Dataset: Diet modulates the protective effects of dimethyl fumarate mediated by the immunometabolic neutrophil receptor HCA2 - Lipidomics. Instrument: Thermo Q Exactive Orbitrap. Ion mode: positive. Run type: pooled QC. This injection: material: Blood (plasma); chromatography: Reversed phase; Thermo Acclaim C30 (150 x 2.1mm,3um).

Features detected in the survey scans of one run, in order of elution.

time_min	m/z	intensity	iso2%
11.75	766.573	8.8e5	-
11.75	1612.216	8.6e5	-
11.75	1657.703	8.2e5	-
11.75	1307.389	7.4e5	74
11.75	1233.401	6.8e5	-
11.75	1600.125	6.4e5	-
11.75	1687.177	6.1e5	-
11.75	1226.391	5.4e5	-
11.75	917.561	5.3e5	-
11.75	916.557	5.2e5	-
11.75	940.603	5.1e5	-
11.75	822.093	5.0e5	-
11.75	895.667	4.6e5	-
11.80	1598.210	6.3e6	43
11.80	796.584	5.1e6	-
11.80	1264.403	2.6e6	-
11.80	813.700	2.3e6	-
11.80	1586.214	2.2e6	-
11.80	1738.196	2.1e6	75
11.80	874.572	2.0e6	-
11.80	842.602	1.9e6	-
11.80	847.098	1.8e6	-
11.80	1670.708	1.8e6	-
11.80	1608.196	1.6e6	-
11.80	1286.395	1.3e6	-
11.80	1645.702	1.3e6	71
11.80	1298.898	1.1e6	-
11.80	813.722	8.8e5	-
11.80	1654.204	8.7e5	-
11.80	1221.395	7.8e5	-
11.80	1693.207	7.6e5	-
11.80	1295.891	7.1e5	-
11.80	1320.892	7.0e5	-
11.80	1282.884	6.3e5	-
11.80	1727.196	5.2e5	-
11.80	1307.887	5.0e5	-
11.80	1354.884	4.4e5	-
11.80	1261.386	4.3e5	-
11.80	1316.378	4.2e5	-
11.80	732.553	4.1e5	-
